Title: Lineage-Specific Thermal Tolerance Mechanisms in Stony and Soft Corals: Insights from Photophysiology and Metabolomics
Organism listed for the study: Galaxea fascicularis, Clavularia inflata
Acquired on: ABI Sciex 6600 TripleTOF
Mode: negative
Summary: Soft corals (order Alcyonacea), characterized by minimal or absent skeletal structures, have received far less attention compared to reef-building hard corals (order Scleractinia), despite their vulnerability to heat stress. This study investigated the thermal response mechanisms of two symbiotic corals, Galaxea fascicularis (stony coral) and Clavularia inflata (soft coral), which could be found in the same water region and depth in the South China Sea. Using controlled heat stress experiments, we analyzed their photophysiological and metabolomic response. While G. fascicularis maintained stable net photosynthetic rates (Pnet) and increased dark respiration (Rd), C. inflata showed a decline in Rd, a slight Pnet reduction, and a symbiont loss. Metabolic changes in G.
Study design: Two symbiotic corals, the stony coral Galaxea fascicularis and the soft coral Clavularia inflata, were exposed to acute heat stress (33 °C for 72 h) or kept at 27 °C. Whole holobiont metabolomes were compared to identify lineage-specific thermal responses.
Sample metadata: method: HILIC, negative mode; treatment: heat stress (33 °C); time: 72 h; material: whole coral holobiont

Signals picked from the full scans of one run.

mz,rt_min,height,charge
882.594,2.74,6.8e3,1
246.137,2.74,6.2e3,-
622.439,2.74,5.8e3,1
467.248,2.74,5.3e3,-
961.518,2.74,3.3e3,-
148.007,2.74,3.1e3,-
788.178,2.74,2.9e3,-
786.176,2.74,2.8e3,-
939.449,2.74,2.2e3,1
248.134,2.74,2.1e3,-
653.200,2.75,3.0e4,1
553.515,2.75,1.5e4,1
665.181,2.75,6.6e3,-
452.081,2.75,6.5e3,-
92.025,2.75,5.5e3,-
677.162,2.75,5.2e3,-
658.498,2.76,2.8e4,-
303.137,2.76,1.8e4,1
575.249,2.76,9.5e3,1
454.078,2.76,7.1e3,-
692.127,2.76,6.2e3,-
694.124,2.76,6.0e3,1
707.142,2.76,2.7e3,-
553.265,2.77,2.7e4,1
146.866,2.77,1.2e4,-
467.327,2.77,1.9e3,-
393.111,2.78,7.2e3,-
669.182,2.78,6.1e3,-
716.172,2.78,5.5e3,1
688.146,2.78,2.7e3,-
689.144,2.78,2.0e3,-
690.141,2.78,1.8e3,-
1149.601,2.79,1.0e4,1
676.136,2.79,9.9e3,1
373.093,2.79,2.7e3,-
197.092,2.79,2.6e3,-
522.267,2.79,2.3e3,-
774.523,2.79,2.2e3,-
390.200,2.79,1.9e3,-
959.502,2.79,1.8e3,-
805.563,2.79,1.8e3,-
637.154,2.79,1.7e3,-
702.456,2.80,2.5e4,1
628.418,2.80,1.5e4,1
738.357,2.80,1.1e4,1
448.242,2.80,7.1e3,-
774.331,2.80,6.4e3,1
790.307,2.80,6.1e3,1
236.092,2.80,5.3e3,-
788.310,2.80,5.3e3,1
398.195,2.80,5.3e3,-
772.334,2.80,4.9e3,1
484.218,2.80,4.3e3,-
714.386,2.80,4.2e3,-
434.301,2.80,3.2e3,-
325.084,2.80,2.8e3,-
462.987,2.80,2.6e3,-
848.268,2.80,2.0e3,-
913.434,2.80,1.9e3,1
676.247,2.80,1.9e3,-
152.936,2.80,1.7e3,-
682.211,2.82,6.5e3,1
736.365,2.82,4.6e3,1
376.132,2.82,4.5e3,-
676.395,2.82,3.1e3,-
621.175,2.82,2.8e3,-
321.093,2.83,8.6e3,-
582.129,2.83,3.2e3,-
997.494,2.83,1.9e3,-
698.520,2.84,6.7e3,1
192.958,2.84,3.2e3,-
689.127,2.84,3.0e3,1
927.530,2.84,2.7e3,-
450.297,2.84,2.3e3,-
525.233,2.84,1.9e3,-
530.204,2.85,3.8e3,-
436.086,2.85,2.7e3,-
335.056,2.85,1.7e3,-
441.306,2.86,3.6e3,-
356.981,2.86,3.2e3,-
195.975,2.86,2.9e3,-
354.984,2.86,2.6e3,-
193.978,2.86,2.6e3,-
409.984,2.86,2.4e3,-
755.489,2.86,2.0e3,-
639.242,2.87,1.3e4,1
466.092,2.87,4.0e3,-
559.334,2.87,3.5e3,-
945.507,2.87,2.7e3,-
997.523,2.87,2.7e3,-
301.983,2.87,2.6e3,-
764.193,2.87,2.5e3,-
768.187,2.87,2.5e3,-
1155.563,2.87,2.3e3,1
942.483,2.87,1.9e3,-
430.253,2.88,2.5e4,1
693.128,2.88,1.6e4,1
505.337,2.88,1.5e4,1
646.157,2.88,9.4e3,-
709.233,2.88,9.1e3,-
